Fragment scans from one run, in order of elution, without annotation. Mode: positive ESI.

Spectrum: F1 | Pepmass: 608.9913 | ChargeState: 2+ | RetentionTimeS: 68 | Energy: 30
[128.9536,100], [104.9928,45], [292.9595,43]
[186.9956,28], [268.9978,14], [144.9278,9]
[350.9167,7], [538.8863,6], [848.7718,6]
[278.9436,6]
//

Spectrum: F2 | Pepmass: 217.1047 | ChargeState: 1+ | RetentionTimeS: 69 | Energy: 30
[217.1046,100], [98.9760,7], [176.9829,6]
[135.9565,4], [158.9723,3], [194.9932,3]
[104.9925,3], [136.9401,3], [176.0661,3]
[153.9673,3]
//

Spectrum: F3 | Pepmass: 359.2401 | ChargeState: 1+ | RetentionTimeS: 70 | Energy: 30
[128.9537,100], [359.2399,95], [164.9302,27]
[180.9045,12], [81.9625,8]
//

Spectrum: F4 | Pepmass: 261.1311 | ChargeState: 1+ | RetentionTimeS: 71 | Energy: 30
[261.1308,100], [164.9301,61], [132.1385,19]
[180.9039,17], [104.9928,15], [142.9482,14]
[98.9759,10], [181.0237,8], [116.9864,5]
[186.9113,4]
//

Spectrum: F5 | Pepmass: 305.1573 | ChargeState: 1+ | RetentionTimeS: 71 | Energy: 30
[305.1571,100], [164.9300,30], [186.9121,25]
[288.8598,21], [104.9928,13], [204.9229,6]
[303.1401,3], [264.9297,3], [295.0513,2]
[129.9231,2]
//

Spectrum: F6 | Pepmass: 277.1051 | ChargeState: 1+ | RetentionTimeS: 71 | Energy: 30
[128.9536,100], [149.0241,43], [275.1458,24]
[180.9036,22], [98.9759,18], [277.1042,17]
[146.1547,12], [275.1092,12], [57.0707,10]
//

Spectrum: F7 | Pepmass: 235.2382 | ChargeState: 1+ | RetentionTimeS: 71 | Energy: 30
[118.1229,100], [132.1383,17], [164.9293,5]
[119.1262,5]
//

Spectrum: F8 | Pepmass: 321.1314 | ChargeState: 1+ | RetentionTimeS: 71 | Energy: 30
[104.9928,100], [164.9305,50], [280.9084,35]
[321.1307,26], [304.8349,25], [202.8861,25]
[319.1359,22], [180.9033,20], [186.9117,14]
[128.9538,11]
//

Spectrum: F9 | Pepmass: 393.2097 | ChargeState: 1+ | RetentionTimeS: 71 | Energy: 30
[393.2093,100], [104.9926,67], [186.9117,44]
[186.9953,37], [226.9044,31], [62.9825,30]
[149.0234,23], [144.9276,20], [144.9846,17]
[226.9883,12]
//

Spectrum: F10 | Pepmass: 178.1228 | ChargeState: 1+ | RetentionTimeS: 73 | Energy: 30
[98.9758,100], [140.1046,48], [116.9861,46]
[178.1215,22], [116.9731,13], [134.9967,11]
[98.0581,9], [138.9926,8], [175.9850,5]
[119.0494,5]
//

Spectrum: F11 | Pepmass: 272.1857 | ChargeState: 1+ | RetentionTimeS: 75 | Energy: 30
[104.9928,100], [105.9963,15], [128.9534,14]
[58.0660,13], [272.1846,8], [61.0303,5]
//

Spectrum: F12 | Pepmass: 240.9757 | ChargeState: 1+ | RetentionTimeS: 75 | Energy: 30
[98.9759,100], [116.9862,54], [176.9829,25]
[103.0759,21], [175.9856,19], [158.0122,18]
[158.9724,15], [140.0017,15], [59.0500,14]
[160.0455,13]
//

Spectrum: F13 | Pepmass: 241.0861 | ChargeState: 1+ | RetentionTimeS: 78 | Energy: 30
[98.9758,100], [116.9861,55], [158.0122,31]
[176.9829,26], [175.9850,24], [158.9732,15]
[140.0020,14], [160.0455,14], [134.9966,13]
[177.9805,12]
//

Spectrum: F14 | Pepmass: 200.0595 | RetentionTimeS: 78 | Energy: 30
[176.9830,100], [98.9758,79], [175.9852,68]
[114.9829,52], [158.9724,45], [116.9861,44]
[116.9724,39], [177.9802,35], [153.9670,32]
[135.9565,27]
//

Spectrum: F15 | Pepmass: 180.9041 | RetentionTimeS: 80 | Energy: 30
[98.9759,100], [116.9862,60], [140.1046,40]
[134.9967,19], [116.9736,9], [160.0453,8]
[98.0581,8], [180.9038,8], [178.1226,7]
[138.9928,7]
//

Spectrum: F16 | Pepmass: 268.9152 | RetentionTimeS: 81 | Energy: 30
[104.9927,100], [186.9120,47], [204.9221,13]
[128.9537,10], [226.9040,10], [186.9947,10]
[109.1012,6], [121.1024,5]
//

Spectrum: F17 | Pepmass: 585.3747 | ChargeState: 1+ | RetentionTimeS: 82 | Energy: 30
[102.0918,100], [585.3766,55], [202.1075,50]
[369.8645,33], [520.4553,29], [290.9801,27]
[228.8777,25], [194.1054,25], [92.0766,24]
[104.9599,24]
//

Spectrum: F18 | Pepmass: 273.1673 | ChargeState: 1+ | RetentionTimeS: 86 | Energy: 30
[273.1672,100], [128.9535,11], [266.7838,8]
[219.9376,8]
//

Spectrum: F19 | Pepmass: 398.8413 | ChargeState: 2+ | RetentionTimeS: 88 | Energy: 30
[180.9037,100], [136.9401,41], [85.1016,30]
[129.0551,29], [136.3122,28], [158.9218,27]
[208.5434,24], [631.2323,24], [501.3139,24]
[585.1277,24]
//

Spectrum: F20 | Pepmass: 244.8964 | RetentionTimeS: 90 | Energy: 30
[186.9116,100], [119.0194,95], [142.0350,80]
[164.9299,72], [161.0653,71], [160.0456,58]
[98.9757,55], [177.9805,38], [179.0767,38]
[204.9226,31]
//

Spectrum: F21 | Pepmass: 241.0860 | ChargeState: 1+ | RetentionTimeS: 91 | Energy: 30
[98.9758,100], [116.9861,43], [176.9828,30]
[175.9853,24], [158.0123,19], [158.9723,16]
[134.9965,15], [140.0017,13], [177.9806,11]
[114.9828,10]
//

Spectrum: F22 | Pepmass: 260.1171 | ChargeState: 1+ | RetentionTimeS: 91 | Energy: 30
[164.9300,100], [98.9758,66], [116.9862,27]
[176.9833,23], [142.9480,23], [158.0123,18]
[158.9727,16], [134.9967,8], [160.0451,8]
[176.0226,8]
//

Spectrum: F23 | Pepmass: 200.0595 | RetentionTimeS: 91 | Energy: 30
[176.9829,100], [98.9758,80], [175.9852,67]
[114.9829,45], [158.9723,45], [116.9860,42]
[116.9724,38], [177.9802,34], [153.9670,27]
[135.9566,23]
//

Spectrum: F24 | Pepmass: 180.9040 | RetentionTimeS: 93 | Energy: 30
[98.9758,100], [116.9861,46], [134.9964,16]
[140.1047,13], [160.0450,12], [116.9723,7]
[142.0348,6], [139.9879,5], [140.0017,5]
[118.9674,5]
//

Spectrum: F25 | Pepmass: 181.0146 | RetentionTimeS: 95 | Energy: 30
[98.9758,100], [116.9861,53], [134.9964,16]
[160.0452,11], [142.9482,10], [140.1044,10]
[116.9731,10], [142.0349,7], [119.0193,6]
[86.0970,5]
//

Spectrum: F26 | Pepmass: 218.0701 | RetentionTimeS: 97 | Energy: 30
[98.9758,100], [176.9829,90], [194.9939,47]
[116.9865,46], [153.9672,41], [114.9830,40]
[158.9727,37], [135.9560,36], [175.9853,31]
[134.9724,17]
//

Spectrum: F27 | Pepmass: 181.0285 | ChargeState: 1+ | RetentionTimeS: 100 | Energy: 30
[98.9846,100], [127.0156,54], [98.9758,24]
[155.0467,18], [116.9862,12]
//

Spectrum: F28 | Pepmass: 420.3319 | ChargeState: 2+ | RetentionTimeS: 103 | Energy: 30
[171.1381,100], [173.3076,16], [98.9997,14]
[257.7439,13], [218.4376,12], [126.6398,12]
[102.8969,12], [84.7703,12], [92.2511,12]
[115.4550,11]
//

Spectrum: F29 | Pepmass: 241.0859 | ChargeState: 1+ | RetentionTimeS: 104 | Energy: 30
[98.9758,100], [116.9862,48], [176.9825,22]
[175.9850,19], [158.9723,19], [134.9966,19]
[158.0124,15], [140.0018,13], [160.0456,12]
[114.9829,10]
//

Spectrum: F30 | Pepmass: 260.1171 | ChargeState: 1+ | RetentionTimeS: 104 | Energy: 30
[164.9299,100], [98.9758,89], [116.9862,39]
[176.9825,26], [158.0124,25], [142.9478,20]
[158.9723,18], [176.0231,15], [134.9966,13]
[160.0454,12]
//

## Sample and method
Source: Homo sapiens
Acquired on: Thermo Q Exactive Orbitrap
Study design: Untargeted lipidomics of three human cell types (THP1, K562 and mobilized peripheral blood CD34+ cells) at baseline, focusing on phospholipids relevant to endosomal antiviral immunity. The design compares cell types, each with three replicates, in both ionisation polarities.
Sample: genotype: IFITM3 overexpression; strain: K562; material: cultured cells; group: K562 Oe-IFITM3; chromatography: Reversed phase; ACQUITY UPLC HSS T3 (150 x 2.1mm,1.8um)
Data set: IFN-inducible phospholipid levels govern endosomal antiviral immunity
